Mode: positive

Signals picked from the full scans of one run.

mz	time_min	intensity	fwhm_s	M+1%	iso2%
498.511	15.64	2.8e1	7	-	-
512.515	15.64	2.7e1	7	-	-
542.583	15.64	1.8e1	5	-	-
505.260	15.64	1.7e1	5	-	-
526.539	15.64	4.6e1	12	-	-
553.557	15.64	3.6e1	4	-	-
652.680	15.64	3.0e1	5	-	-
532.489	15.64	2.5e1	5	-	-
635.634	15.64	2.2e1	5	-	-
509.505	15.64	2.0e1	4	-	-
468.461	15.64	1.8e1	5	-	-
673.629	15.64	1.8e1	6	-	-
590.561	15.65	5.0e1	6	-	-
606.597	15.65	4.9e1	4	-	-
660.642	15.65	4.2e1	11	-	-
591.571	15.65	3.4e1	10	-	-
630.588	15.65	3.0e1	4	-	-
453.787	15.65	2.7e1	5	-	-
549.519	15.65	2.4e1	5	-	-
496.486	15.65	2.4e1	4	-	-
570.588	15.65	2.2e1	4	-	-
645.606	15.65	2.1e1	3	-	-
465.272	15.65	1.5e1	3	-	-
681.693	15.65	1.3e1	6	-	-
733.748	15.65	1.2e1	6	-	-
596.613	15.66	6.0e1	12	-	-
384.348	15.66	5.7e1	5	-	-
646.620	15.66	3.2e1	4	-	-
644.599	15.66	3.0e1	3	-	-
677.676	15.66	2.6e1	5	-	-
136.023	15.66	2.6e1	9	-	-
603.573	15.66	2.5e1	7	-	-
100.962	15.66	1.4e1	4	-	-
113.517	15.66	1.3e1	11	-	-
534.511	15.67	4.9e1	13	-	-
223.993	15.67	3.4e1	3	-	-
494.475	15.67	3.2e1	13	-	-
497.492	15.67	1.7e1	6	-	-
724.684	15.67	1.2e1	5	-	-
636.648	15.68	5.4e1	10	-	-
245.886	15.68	3.6e1	10	-	-
581.575	15.68	2.9e1	4	-	-
539.550	15.68	2.7e1	3	-	-
495.462	15.68	1.6e1	4	-	-
117.961	15.68	1.3e1	6	-	-
313.910	15.68	1.0e1	8	-	-
524.527	15.69	4.9e1	15	50	-
567.571	15.69	3.8e1	9	-	-
577.559	15.69	3.6e1	16	-	-
607.612	15.69	2.6e1	7	-	-
625.630	15.69	1.9e1	5	-	-
429.413	15.69	1.7e1	6	-	-
702.708	15.69	1.7e1	8	-	-
693.707	15.69	1.6e1	3	-	-
513.533	15.69	1.5e1	9	-	-
594.605	15.69	5.7e1	11	-	-
537.521	15.69	3.0e1	5	-	-
549.526	15.69	2.6e1	5	-	-
505.254	15.69	1.5e1	3	-	-
642.620	15.70	2.3e1	4	-	-
529.257	15.70	1.6e1	7	-	-
568.580	15.71	6.0e1	10	-	-
562.541	15.71	5.9e1	16	-	-
621.618	15.71	3.4e1	11	-	-
365.273	15.71	2.2e1	3	-	-
583.597	15.71	1.9e1	5	-	-
710.678	15.71	1.4e1	4	-	-
182.968	15.72	5.1e1	13	-	-
763.442	15.72	5.1e1	5	-	-
652.672	15.72	3.7e1	13	-	-
673.650	15.72	1.9e1	5	-	-
112.087	15.72	1.6e1	7	-	-
443.332	15.72	1.3e1	6	-	-
101.967	15.72	1.2e1	3	-	-
719.722	15.72	1.0e1	5	-	-
841.535	15.73	5.0e1	5	-	-
758.494	15.73	4.6e1	3	-	-
567.579	15.73	3.7e1	3	-	-
672.636	15.73	3.3e1	4	-	-
611.645	15.73	2.2e1	5	-	-
112.092	15.73	1.6e1	4	-	-
618.600	15.74	5.6e1	10	-	-
608.610	15.74	5.4e1	9	-	-
841.518	15.74	5.4e1	5	-	-
141.988	15.74	5.0e1	3	-	-
593.585	15.74	4.3e1	9	-	-
629.578	15.74	2.5e1	7	-	-
675.673	15.74	2.1e1	5	-	-
928.252	15.74	1.2e1	4	-	-
508.489	15.75	4.5e1	13	-	-
223.993	15.75	4.2e1	12	-	-
649.657	15.75	3.3e1	8	-	-
670.635	15.75	2.2e1	6	-	-
492.459	15.75	1.7e1	5	-	-
584.505	15.75	1.4e1	4	-	-
470.478	15.75	1.3e1	4	-	-
472.484	15.75	1.3e1	4	-	-
301.144	15.75	1.0e1	4	-	-
634.626	15.75	5.8e1	6	-	-
576.551	15.75	5.6e1	6	-	-
574.541	15.75	4.5e1	4	-	-
610.636	15.75	3.6e1	6	-	-
532.475	15.75	2.5e1	4	-	-
142.995	15.75	2.2e1	4	-	-
541.566	15.75	1.9e1	5	-	-
141.959	15.75	1.7e1	6	-	-
453.803	15.75	1.5e1	5	-	-
337.276	15.75	1.4e1	7	-	-
540.555	15.76	5.8e1	16	33	-
602.577	15.76	4.2e1	4	-	-
638.658	15.76	3.7e1	8	-	-
146.984	15.76	3.3e1	10	-	-
556.585	15.76	2.7e1	5	-	-
528.551	15.76	2.3e1	6	-	-
521.489	15.76	1.8e1	4	-	-
250.186	15.76	1.1e1	3	-	-
302.899	15.76	1.1e1	4	-	-
716.198	15.76	1.0e1	4	-	-
650.657	15.77	3.7e1	3	-	-
678.693	15.77	3.5e1	7	-	-
496.490	15.77	3.1e1	7	-	-
136.027	15.77	2.7e1	21	-	-
541.202	15.77	1.8e1	6	-	-
691.713	15.77	1.3e1	7	-	-
543.216	15.77	1.2e1	6	-	-
354.197	15.78	5.3e1	4	-	-
582.599	15.78	4.9e1	26	-	-
398.216	15.78	3.0e1	4	-	-
666.697	15.78	3.0e1	3	-	-
145.961	15.78	2.8e1	8	-	-
716.721	15.78	1.6e1	4	-	-
560.523	15.79	3.6e1	7	56	-
558.502	15.79	2.6e1	4	-	-
339.351	15.79	2.4e1	5	-	-
544.496	15.79	2.4e1	7	-	-
519.471	15.79	1.5e1	2	-	-
509.289	15.79	1.4e1	3	-	-
536.525	15.80	5.0e1	10	-	-
616.585	15.80	4.6e1	13	-	-
610.619	15.80	4.3e1	3	-	-
535.504	15.80	2.8e1	5	-	-
498.511	15.80	2.8e1	5	-	-
631.596	15.80	2.7e1	4	-	-
399.231	15.80	2.1e1	4	-	-
103.959	15.80	1.9e1	5	-	-
559.506	15.80	1.7e1	4	-	-
471.250	15.80	1.4e1	5	-	-
522.511	15.80	5.3e1	11	-	-
548.525	15.80	5.1e1	9	57	-
579.580	15.80	4.8e1	6	-	-
617.583	15.80	3.3e1	5	-	-
637.638	15.80	3.0e1	3	-	-
656.608	15.80	2.3e1	5	-	-
573.517	15.80	2.0e1	3	-	-
712.668	15.80	2.0e1	6	-	-
531.465	15.80	1.8e1	3	-	-
676.680	15.81	4.4e1	13	-	-
522.502	15.81	4.3e1	7	-	-
635.629	15.81	3.6e1	5	-	-
572.516	15.81	2.6e1	5	-	-
490.435	15.81	1.5e1	7	-	-
184.992	15.82	6.1e1	4	-	-
624.639	15.82	4.9e1	5	-	-
632.620	15.82	4.8e1	9	-	-
603.559	15.82	3.0e1	6	-	-
651.665	15.82	2.4e1	4	-	-
575.542	15.82	2.3e1	4	-	-
514.527	15.82	1.9e1	3	-	-
587.530	15.82	1.8e1	5	-	-
513.527	15.82	1.8e1	5	-	-
102.088	15.82	1.5e1	3	-	-
101.968	15.82	9.2e0	3	-	-
647.630	15.83	3.0e1	9	-	-
142.992	15.83	2.8e1	4	-	-
602.565	15.84	5.2e1	13	-	-
677.670	15.84	2.7e1	7	-	-
629.575	15.84	2.0e1	4	-	-
715.193	15.84	1.7e1	6	-	-
508.272	15.84	1.6e1	5	-	-
524.525	15.85	5.5e1	10	-	-
537.529	15.85	3.4e1	9	-	-
639.673	15.85	2.7e1	6	-	-
482.472	15.85	2.6e1	5	-	-
612.629	15.85	2.3e1	5	-	-
645.632	15.85	2.2e1	5	-	-
413.278	15.85	2.1e1	5	-	-
273.175	15.85	1.8e1	4	-	-
507.459	15.85	1.5e1	4	-	-
524.514	15.86	5.7e1	8	-	-
576.558	15.86	5.6e1	5	-	-
702.700	15.86	2.7e1	5	-	-
625.666	15.86	1.9e1	5	-	-
927.237	15.86	1.7e1	5	-	-
286.910	15.86	1.4e1	4	-	-
449.282	15.86	1.2e1	4	-	-
588.552	15.86	5.1e1	13	-	-
604.579	15.86	4.9e1	6	-	-
676.666	15.86	3.8e1	7	-	-
605.590	15.86	3.6e1	6	-	-
597.623	15.86	2.8e1	7	-	-
